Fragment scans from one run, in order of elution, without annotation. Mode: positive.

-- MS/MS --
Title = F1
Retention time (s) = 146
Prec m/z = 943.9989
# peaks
	150.9777,16
	278.9572,21
	425.4735,23
	451.4721,26
	499.9888,37
	554.7671,20
	603.7153,24
	637.0247,15
	657.9755,15
	658.9510,19
	683.9627,17
	745.1036,15
	761.6173,19
	822.4808,17
	834.6950,26
	921.8146,18
	922.0503,21
	943.9893,100

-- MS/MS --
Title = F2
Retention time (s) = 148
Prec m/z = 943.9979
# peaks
	95.0118,24
	398.6706,15
	402.8581,9
	480.9743,17
	498.5034,15
	546.9333,22
	551.5510,23
	631.4508,10
	678.0156,19
	689.7314,14
	717.2648,22
	779.6783,13
	787.9919,13
	789.9989,12
	852.8826,11
	878.0060,17
	902.0255,27
	943.9910,100

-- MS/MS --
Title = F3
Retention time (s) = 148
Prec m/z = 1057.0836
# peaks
	136.0751,42
	137.0705,19
	138.0724,17
	275.7684,12
	370.0663,13
	447.8508,14
	497.8681,16
	639.8356,19
	677.9638,17
	770.6571,12
	786.0433,12
	789.0203,14
	806.4235,13
	839.4511,11
	943.9888,100
	944.1796,15
	944.9966,24
	977.9344,12

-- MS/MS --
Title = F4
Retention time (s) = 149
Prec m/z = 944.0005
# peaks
	331.0076,14
	424.4717,15
	477.1062,15
	547.4363,13
	548.7455,17
	565.9705,14
	582.9185,11
	608.8755,11
	610.7481,12
	637.6627,20
	775.3885,19
	787.2324,11
	896.9733,17
	902.0590,23
	902.9955,12
	932.5715,14
	935.9905,12
	943.9921,100

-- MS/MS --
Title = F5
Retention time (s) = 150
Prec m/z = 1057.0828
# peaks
	91.9485,41
	136.0757,96
	139.0447,23
	489.5323,23
	546.0494,35
	549.7438,22
	620.6696,20
	785.6250,26
	785.8258,20
	789.9655,20
	863.9445,23
	922.0342,25
	942.3398,22
	944.0067,100
	944.9477,41
	945.0095,44
	949.8145,26
	995.9407,23

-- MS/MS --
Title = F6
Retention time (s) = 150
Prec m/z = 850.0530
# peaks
	156.8591,20
	166.0380,22
	247.9298,17
	285.1911,18
	319.9203,19
	348.9771,21
	410.8670,15
	432.8910,16
	452.9872,18
	523.9834,22
	534.4844,19
	543.9540,19
	566.9557,25
	653.9841,17
	741.0345,18
	775.9539,19
	805.9321,18
	807.9906,100

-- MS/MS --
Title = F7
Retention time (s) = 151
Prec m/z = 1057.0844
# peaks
	98.9157,12
	136.0770,49
	136.1056,13
	137.0741,12
	213.0784,11
	422.2814,11
	502.7964,15
	589.7618,13
	595.5567,18
	775.5325,13
	897.9391,17
	897.9987,11
	938.4459,12
	943.9956,100
	944.9351,11
	944.9949,18
	946.0092,15
	1035.8282,12

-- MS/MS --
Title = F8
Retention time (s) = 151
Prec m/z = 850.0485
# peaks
	161.0305,21
	237.9723,19
	277.9309,17
	319.9452,22
	377.2567,24
	439.9300,18
	440.0009,21
	503.9842,27
	513.9746,20
	523.9446,25
	592.7817,18
	655.9706,20
	675.9934,20
	677.0366,30
	807.7354,20
	807.9908,100
	809.0058,18
	809.7220,17

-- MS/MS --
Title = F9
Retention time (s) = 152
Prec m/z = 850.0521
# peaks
	164.9703,23
	173.9941,26
	175.9845,30
	298.9384,20
	440.9951,29
	471.9556,25
	474.9264,22
	480.0190,22
	523.9539,21
	558.7870,21
	563.9836,23
	575.4655,23
	583.9543,37
	670.7747,25
	675.9752,41
	807.9895,100
	808.6521,38
	808.9988,49

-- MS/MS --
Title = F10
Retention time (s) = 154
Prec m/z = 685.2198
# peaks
	160.0334,17
	173.9733,13
	210.0188,14
	237.9909,15
	254.0739,100
	255.0769,11
	256.0863,14
	279.2533,11
	280.0514,13
	280.0821,14
	282.0464,10
	293.0745,12
	293.1003,15
	354.1029,51
	355.1065,20
	356.0973,10
	388.8452,10
	414.8954,13

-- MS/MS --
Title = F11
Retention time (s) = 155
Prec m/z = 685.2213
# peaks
	177.7953,22
	206.9812,21
	208.1282,20
	210.0289,26
	233.8640,21
	253.2989,15
	253.9851,19
	254.0743,64
	255.0785,38
	256.0654,21
	270.2442,16
	280.0567,66
	281.0702,14
	285.0436,15
	354.1003,100
	356.1004,19
	536.9310,15
	620.7546,17

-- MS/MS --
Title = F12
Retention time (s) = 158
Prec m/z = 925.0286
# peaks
	220.9652,2
	229.9212,4
	321.9292,6
	330.7181,2
	339.9417,3
	433.9384,2
	453.9558,5
	523.9629,2
	545.9550,3
	565.9568,6
	566.9713,3
	657.9628,3
	677.9772,11
	678.9739,3
	789.9884,9
	791.0010,5
	922.0085,100
	923.0145,41

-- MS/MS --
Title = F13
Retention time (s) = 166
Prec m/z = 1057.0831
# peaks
	111.0336,20
	136.0719,47
	137.0749,13
	139.0142,14
	174.9932,14
	355.1839,21
	496.8830,20
	506.7315,17
	623.5042,20
	701.3054,13
	774.4911,17
	775.7546,13
	855.5646,14
	943.9875,100
	944.8040,14
	945.0035,28
	946.0165,14
	949.8026,15

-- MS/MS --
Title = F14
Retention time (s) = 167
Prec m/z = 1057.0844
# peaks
	136.0730,73
	139.0493,19
	154.0748,21
	158.9649,19
	255.1137,16
	505.4731,18
	531.6170,18
	625.5831,16
	654.6612,20
	683.7960,20
	709.7423,21
	943.9036,22
	943.9903,100
	944.2837,16
	944.9744,16
	945.0283,19
	945.0433,16
	945.9688,16

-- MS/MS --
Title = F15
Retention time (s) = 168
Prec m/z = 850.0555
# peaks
	135.0096,33
	139.9897,27
	243.9378,18
	265.8287,18
	301.1447,18
	340.9263,23
	341.9266,25
	355.4088,21
	517.7355,19
	563.9410,23
	642.1536,19
	675.9735,20
	676.9693,19
	689.9929,25
	691.2010,23
	808.0072,100
	808.9797,33
	808.9968,54

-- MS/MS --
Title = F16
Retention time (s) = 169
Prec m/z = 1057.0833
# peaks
	136.0750,44
	137.0752,24
	210.0734,21
	221.0835,31
	260.9064,31
	296.0583,20
	328.9324,21
	508.7988,24
	589.7667,22
	616.4819,21
	648.7979,23
	697.3630,20
	747.4360,26
	779.7062,19
	816.3505,19
	819.9484,20
	943.9933,100
	944.9988,58

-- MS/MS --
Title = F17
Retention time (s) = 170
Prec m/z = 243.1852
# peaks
	56.0435,10
	63.0233,10
	95.0849,20
	102.0915,100
	103.0931,20
	104.0988,9
	105.9078,10
	111.0441,9
	123.0090,10
	123.1176,52
	124.1152,9
	128.1053,29
	129.1158,10
	135.9385,10
	184.1700,10
	185.1788,14
	198.0065,9
	202.1078,9

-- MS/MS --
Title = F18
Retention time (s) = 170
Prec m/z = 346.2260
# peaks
	84.8686,20
	95.0837,21
	102.0931,100
	123.1111,38
	124.1197,17
	128.1099,22
	145.0505,16
	171.9472,22
	184.1727,15
	188.0744,23
	220.1110,8
	246.8592,25
	290.8521,21
	309.1934,25

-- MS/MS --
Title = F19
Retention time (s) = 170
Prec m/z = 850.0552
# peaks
	132.9179,35
	165.9457,29
	172.0307,29
	217.1798,26
	287.9919,37
	340.7426,36
	345.4170,32
	443.1209,28
	523.9510,38
	561.9436,34
	620.6349,35
	656.0013,33
	664.2238,32
	672.4717,29
	675.9674,26
	707.9938,27
	752.7343,41
	807.9990,100

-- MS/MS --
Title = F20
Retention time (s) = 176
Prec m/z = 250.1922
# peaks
	62.0490,26
	93.0857,31
	102.0919,68
	102.1143,19
	116.1073,100
	117.1078,40
	120.0590,28
	123.1177,86
	128.0642,23
	128.1070,21
	136.0686,20
	142.1219,23
	145.0434,22
	162.9343,21
	184.1755,22
	198.1857,19
	198.9319,28
	234.9518,24

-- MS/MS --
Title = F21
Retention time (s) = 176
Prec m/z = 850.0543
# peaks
	136.0756,23
	199.9879,22
	272.0959,21
	298.9998,23
	299.9935,26
	300.9931,17
	312.8229,23
	452.9283,18
	524.9479,24
	561.9157,27
	563.9651,27
	583.4188,25
	612.8605,19
	675.9653,33
	694.8483,21
	808.0027,100
	809.0033,22
	810.0059,21

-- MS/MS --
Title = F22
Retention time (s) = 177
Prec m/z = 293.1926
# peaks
	59.0218,11
	99.0444,10
	100.1050,10
	101.0220,14
	102.0439,10
	102.0921,88
	123.1165,45
	124.8814,14
	128.1082,10
	145.0509,100
	146.0686,10
	153.9563,11
	162.1071,16
	162.9418,13
	193.1345,13
	202.1045,72
	204.1105,10
	285.0333,12

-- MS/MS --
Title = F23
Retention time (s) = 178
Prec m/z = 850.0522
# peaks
	173.9863,20
	226.9518,23
	245.9346,24
	283.0810,27
	299.0073,21
	300.9826,24
	308.9521,22
	332.3416,18
	347.0800,28
	403.9376,18
	504.8382,19
	520.9834,32
	523.9645,21
	624.4638,25
	807.9957,100
	809.0010,38
	810.0000,20
	813.2149,20

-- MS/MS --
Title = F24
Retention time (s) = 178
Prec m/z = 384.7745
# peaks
	84.0583,18
	101.0191,17
	102.0919,100
	103.0918,15
	123.1175,19
	145.0521,36
	167.0089,15
	183.0347,27
	184.1349,18
	184.1646,16
	185.0489,15
	193.1413,22
	202.1100,55
	203.1232,19
	284.1821,18
	302.1971,16
	304.1989,15
	324.2173,15

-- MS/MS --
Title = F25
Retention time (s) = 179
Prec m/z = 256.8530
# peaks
	79.9653,20
	91.0537,22
	99.0464,18
	102.0912,100
	103.0921,24
	123.1183,54
	135.1229,26
	144.0759,22
	145.0511,66
	147.9411,20
	156.1420,18
	172.1351,23
	173.0622,18
	174.0624,22
	175.0695,21
	186.0193,22
	202.1063,74
	204.1019,19

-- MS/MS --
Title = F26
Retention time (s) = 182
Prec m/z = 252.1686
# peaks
	95.0934,56
	102.0935,100
	103.0981,28
	120.0558,33
	122.0529,41
	123.0554,34
	133.0373,36
	134.9402,62
	146.0734,39
	152.9528,34
	165.8970,32
	168.9176,36
	202.1080,33
	228.1287,47
	234.1287,58
	234.1926,30
	234.9486,66

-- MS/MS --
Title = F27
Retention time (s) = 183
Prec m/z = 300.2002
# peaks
	59.0341,29
	84.9273,30
	98.0624,28
	99.0463,64
	115.0414,48
	116.1094,55
	123.1152,100
	142.1243,34
	143.0928,42
	145.0493,76
	150.0596,28
	159.0680,91
	163.1044,39
	169.0962,35
	202.1043,70
	216.1248,74
	227.1405,54
	250.1631,34

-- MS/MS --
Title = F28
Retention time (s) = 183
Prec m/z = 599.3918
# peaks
	74.0593,53
	115.0391,56
	123.1151,51
	142.1290,54
	162.0994,53
	170.0863,53
	176.0955,61
	184.1669,90
	185.1653,52
	216.1208,100
	218.1312,67
	284.1778,60
	284.2039,51
	286.1825,60
	299.1952,60
	330.9968,54
	385.2640,69
	567.3422,72

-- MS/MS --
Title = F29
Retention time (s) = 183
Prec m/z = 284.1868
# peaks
	86.0276,29
	101.0211,29
	102.0258,27
	102.0924,28
	123.1162,54
	126.0876,23
	145.0169,20
	145.0511,100
	147.0565,26
	165.0547,24
	184.0944,17
	195.0073,17
	202.1062,88
	203.1166,18
	217.1066,19
	222.9132,18
	228.1258,19
	282.1575,19

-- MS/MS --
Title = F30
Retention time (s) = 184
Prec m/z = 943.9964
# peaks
	202.1138,35
	204.0595,33
	235.0291,46
	298.9979,72
	299.9982,36
	301.1485,48
	302.9229,48
	387.8647,36
	474.5798,35
	483.5316,42
	505.9077,37
	551.7246,41
	572.9835,35
	590.1733,37
	654.8604,41
	657.9964,40
	660.6635,35
	943.9932,100

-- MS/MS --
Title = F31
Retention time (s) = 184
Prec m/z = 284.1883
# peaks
	44.9239,28
	49.9054,25
	62.9333,31
	75.0389,24
	93.0694,28
	95.0843,31
	98.0053,32
	99.0431,45
	101.0211,63
	107.1012,33
	123.1173,34
	143.0917,33
	145.0512,100
	186.1308,39
	202.1063,72
	203.1167,28
	210.1111,26
	227.1169,28

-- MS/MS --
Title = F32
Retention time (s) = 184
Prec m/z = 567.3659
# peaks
	91.0803,14
	166.1599,26
	202.1049,100
	203.1072,15
	228.1168,23
	230.1171,14
	298.9922,20
	324.2163,22
	327.2323,22
	329.0157,17
	368.2541,14
	380.1154,17
	385.2717,17
	445.2487,18
	485.2796,39
	486.2930,21
	487.3423,16
	567.3641,48

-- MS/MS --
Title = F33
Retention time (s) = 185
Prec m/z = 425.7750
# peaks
	123.1183,100
	143.0943,32
	145.0493,77
	156.1048,26
	162.0742,26
	166.1587,29
	181.0423,31
	183.8219,33
	184.1355,57
	201.9553,30
	202.1089,90
	227.1281,27
	285.1874,29
	285.6890,27
	310.6968,27
	324.2103,41
	369.2784,34
	402.2049,42

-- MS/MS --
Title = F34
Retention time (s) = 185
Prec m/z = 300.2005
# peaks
	75.0733,27
	98.0664,23
	99.0434,100
	102.0914,71
	105.0718,23
	106.8953,22
	115.0413,52
	119.0548,23
	123.1187,54
	137.0648,42
	143.0988,27
	145.0504,64
	159.0665,38
	184.1701,24
	193.1414,23
	202.1037,100
	216.1197,39
	217.1213,23

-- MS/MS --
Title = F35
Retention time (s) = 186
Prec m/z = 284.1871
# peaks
	102.0877,27
	123.1158,100
	130.9998,26
	143.0964,24
	144.0647,26
	144.9038,23
	144.9619,24
	145.0478,98
	147.0541,23
	153.1301,22
	157.1086,26
	170.0811,22
	184.0984,36
	202.1066,87
	209.1342,24
	226.0892,22
	228.1182,26
	255.1489,22

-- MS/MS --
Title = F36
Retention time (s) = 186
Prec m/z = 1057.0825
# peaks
	114.1061,30
	135.0027,26
	135.8922,24
	136.0742,32
	137.0850,35
	298.9937,28
	356.3891,31
	546.8826,24
	556.6300,28
	663.7011,29
	665.8974,32
	694.4338,28
	904.4643,32
	911.0845,28
	943.9803,100
	944.9840,29
	1002.6619,24
	1008.9930,26

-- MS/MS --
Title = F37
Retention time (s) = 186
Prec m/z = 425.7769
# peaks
	108.0797,27
	123.1166,42
	124.1219,26
	126.9450,25
	144.1005,35
	145.0520,44
	159.0002,24
	184.1389,34
	202.1075,100
	245.1415,42
	284.6894,53
	284.9124,26
	285.1857,45
	285.6991,24
	299.1967,26
	324.1708,27
	331.2178,29
	376.1484,29

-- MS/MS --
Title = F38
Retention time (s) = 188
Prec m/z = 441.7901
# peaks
	53.9009,60
	92.0325,47
	123.1138,52
	145.0529,44
	174.0730,57
	184.0674,51
	184.1214,51
	202.1082,94
	226.9458,62
	228.1287,54
	235.1348,47
	246.1625,100
	254.1484,44
	318.1491,46
	327.2238,48
	349.0405,46
	398.2894,45
	418.7228,56

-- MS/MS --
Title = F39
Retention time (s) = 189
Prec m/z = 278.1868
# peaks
	78.0002,39
	102.0901,59
	104.8841,45
	123.1200,59
	134.9426,24
	140.9191,42
	143.0702,49
	145.0540,100
	149.0229,81
	172.1091,50
	184.0999,44
	198.9262,35
	202.1019,37
	216.1253,39
	234.9456,40
	235.9473,36
	246.1344,43
	276.1489,12

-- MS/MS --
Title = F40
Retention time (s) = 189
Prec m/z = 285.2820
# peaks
	51.9951,18
	95.0857,16
	96.9658,14
	99.0411,34
	102.0922,34
	107.0888,17
	123.1145,31
	124.1221,21
	127.0661,20
	139.0612,18
	144.0646,17
	145.0503,82
	149.0277,20
	162.0741,15
	169.0988,22
	170.0863,14
	202.1054,100
	239.0421,15

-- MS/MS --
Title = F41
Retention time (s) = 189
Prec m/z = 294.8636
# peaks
	99.0445,36
	102.0912,100
	111.8636,21
	115.0370,20
	115.0648,23
	123.1177,87
	126.0597,22
	128.1077,42
	143.0976,21
	145.0504,57
	156.1098,29
	159.0632,21
	162.0792,19
	192.8206,24
	202.1061,88
	216.1247,56
	218.1195,22
	227.1408,25

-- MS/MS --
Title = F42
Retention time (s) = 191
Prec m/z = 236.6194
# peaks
	60.9238,51
	107.0826,52
	108.0590,41
	121.0677,44
	123.1151,50
	131.9446,54
	135.9432,37
	149.0714,48
	150.0865,42
	156.9763,42
	164.0420,62
	164.0955,100
	165.0931,52
	174.9906,47
	181.0556,38
	182.9216,42
	219.9221,41
	231.0933,47

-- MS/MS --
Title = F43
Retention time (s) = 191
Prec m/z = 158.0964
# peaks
	110.0251,36
	116.0661,48
	117.0567,32
	141.0558,34
	143.0820,79
	154.0699,32
	156.0839,38
	158.0934,100

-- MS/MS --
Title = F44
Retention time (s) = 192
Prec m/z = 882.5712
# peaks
	123.1164,43
	128.1115,35
	166.1587,48
	241.0587,29
	245.1424,35
	302.1926,39
	369.3624,35
	385.2751,100
	411.2950,35
	424.2963,28
	477.8153,31
	494.8886,43
	500.2848,34
	515.8717,52
	538.4952,32
	597.1852,29
	710.5542,29
	877.3344,31

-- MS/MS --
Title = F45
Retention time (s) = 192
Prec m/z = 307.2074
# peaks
	57.0012,13
	73.9617,14
	99.0438,32
	102.0910,29
	102.9708,14
	115.0381,36
	116.1083,100
	123.1172,76
	142.1219,14
	143.0892,25
	145.0513,72
	159.0645,37
	202.1038,95
	203.1124,26
	216.1248,47
	223.0113,14
	228.1257,16
	242.1415,13

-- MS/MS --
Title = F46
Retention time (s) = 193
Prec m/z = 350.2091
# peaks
	102.0911,28
	103.0900,17
	115.0370,15
	115.0676,15
	119.0917,17
	124.1219,15
	143.0927,68
	145.0509,35
	156.1017,18
	159.0631,23
	170.0811,15
	177.1535,15
	188.0789,27
	202.1078,100
	216.1217,32
	227.1408,16
	242.1425,15
	325.2215,15

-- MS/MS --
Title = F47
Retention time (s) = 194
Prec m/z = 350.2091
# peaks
	99.0374,23
	101.0251,20
	115.0390,23
	115.0797,27
	123.1169,24
	141.1555,25
	143.0921,41
	145.0480,92
	155.9805,25
	159.0646,43
	162.0843,24
	176.0896,20
	202.1071,100
	216.1266,27
	239.0913,22
	245.1456,21
	253.1562,24
	325.2251,38

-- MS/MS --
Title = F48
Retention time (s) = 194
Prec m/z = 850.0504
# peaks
	299.9304,19
	303.9767,21
	334.9773,18
	370.9591,19
	396.7895,18
	432.9368,17
	498.8948,16
	510.3266,15
	544.9852,19
	549.8094,15
	587.0586,15
	675.9619,15
	675.9980,21
	768.4437,19
	808.0047,100
	809.0094,22
	809.1053,19
	811.0483,19

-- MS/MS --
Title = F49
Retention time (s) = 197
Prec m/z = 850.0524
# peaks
	175.9845,25
	285.1811,24
	319.9275,26
	326.9825,25
	328.9541,25
	328.9902,23
	337.9489,28
	449.9510,22
	500.9995,23
	609.0819,23
	675.9923,43
	677.3009,25
	694.0034,23
	713.5386,28
	764.0855,28
	808.0058,100
	809.0103,39
	809.9785,28

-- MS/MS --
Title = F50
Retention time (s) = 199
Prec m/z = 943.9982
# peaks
	123.1217,33
	194.1134,24
	294.9020,25
	298.2025,25
	356.8588,25
	360.9157,23
	390.8294,28
	413.2468,23
	507.4979,31
	553.3804,32
	557.7526,25
	565.9659,25
	579.7659,22
	781.0686,27
	806.6783,25
	834.8562,23
	924.0459,24
	943.9860,100

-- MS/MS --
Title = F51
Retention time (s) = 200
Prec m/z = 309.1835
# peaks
	95.0856,22
	96.0234,32
	102.0896,38
	115.0401,48
	120.0563,65
	121.0597,24
	123.1167,24
	127.0549,22
	128.1020,23
	134.1784,25
	143.0987,28
	145.0493,44
	146.0697,38
	148.0768,24
	159.0637,51
	202.1087,100
	216.1214,41
	263.1294,23

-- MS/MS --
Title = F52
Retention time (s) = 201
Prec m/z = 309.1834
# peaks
	99.0455,13
	102.0057,15
	102.0891,11
	110.1086,12
	112.1269,14
	115.0413,13
	120.0576,100
	122.0531,32
	123.1191,17
	124.1197,17
	145.0471,33
	154.8589,13
	159.0694,12
	169.0470,13
	193.0777,15
	202.1044,55
	210.9716,14
	217.1242,26

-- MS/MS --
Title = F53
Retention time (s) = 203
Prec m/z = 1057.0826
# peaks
	136.0781,17
	139.0470,20
	198.1942,15
	211.0901,16
	386.2551,20
	486.5207,14
	572.7999,21
	639.7905,19
	682.8026,18
	755.2484,14
	864.5649,18
	869.6520,15
	874.6304,17
	923.0237,16
	926.9521,18
	943.9913,100
	945.0001,14
	946.0278,15

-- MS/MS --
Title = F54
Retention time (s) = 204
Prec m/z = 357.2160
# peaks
	99.0456,83
	100.9971,24
	102.0917,93
	105.0799,25
	114.0359,24
	115.0391,54
	121.1093,31
	123.1172,100
	140.1413,26
	143.0910,41
	145.0501,58
	159.0648,63
	202.1071,43
	216.1225,33
	217.1271,47
	223.0173,24
	231.0328,25
	245.1674,26

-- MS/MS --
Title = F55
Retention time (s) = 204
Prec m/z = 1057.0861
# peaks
	127.8346,19
	133.9802,36
	136.0697,32
	257.0695,23
	413.2590,25
	461.8839,20
	520.7836,29
	619.7332,18
	690.7673,18
	724.6668,21
	736.8312,17
	779.0955,21
	796.9850,19
	834.8277,21
	939.5992,18
	943.9222,22
	944.0013,100
	945.0612,19

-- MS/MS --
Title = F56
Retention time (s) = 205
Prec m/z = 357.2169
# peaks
	95.0837,39
	99.0471,60
	102.0917,38
	115.0626,36
	120.0580,38
	123.1158,45
	143.0915,48
	145.0520,100
	147.1166,34
	156.8841,33
	184.1025,36
	202.1063,97
	209.0593,32
	216.1233,52
	228.1287,45
	271.8397,32
	313.0199,59
	326.2128,40

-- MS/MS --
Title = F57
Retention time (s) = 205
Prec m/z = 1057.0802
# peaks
	136.0718,19
	137.0724,23
	455.0654,25
	481.8435,25
	635.7344,18
	639.9769,23
	646.7516,17
	655.2676,17
	665.3683,16
	752.2049,27
	785.9265,33
	810.9688,23
	849.0917,19
	887.0112,19
	900.8164,18
	943.9893,100
	945.0106,28
	945.1282,23

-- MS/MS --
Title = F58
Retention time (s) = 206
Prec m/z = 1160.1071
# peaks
	188.1155,21
	205.0357,21
	239.0921,100
	241.0680,22
	243.0932,29
	353.6776,22
	402.1595,18
	417.9818,25
	441.3046,25
	555.2877,19
	575.1363,20
	633.2228,21
	687.8409,16
	715.1772,16
	740.7260,18
	767.6328,24
	944.0211,21
	999.9724,32

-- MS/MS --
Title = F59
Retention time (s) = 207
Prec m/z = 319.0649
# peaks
	99.0433,7
	132.0246,6
	163.0561,8
	165.0682,9
	167.0744,15
	168.0785,7
	184.0458,7
	187.0523,6
	191.0672,6
	192.0831,34
	193.0885,100
	194.0931,23
	202.1112,7
	225.0811,6
	227.0448,8
	255.1805,7
	272.0096,11
	274.0055,13

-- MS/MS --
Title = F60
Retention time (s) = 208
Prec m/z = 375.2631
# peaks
	52.0281,9
	93.0185,10
	94.0463,10
	98.0950,20
	115.0797,16
	116.0687,36
	116.1061,100
	118.1142,9
	119.0853,14
	127.0909,10
	143.0948,13
	158.1176,78
	159.1196,14
	184.1404,10
	215.1288,10
	261.8842,33
	263.8831,24
	300.2140,19

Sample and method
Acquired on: maXis
Dose: 10 µM
Extract: methanol
Run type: standard
Dataset: NIH Pharmacologically Active Library
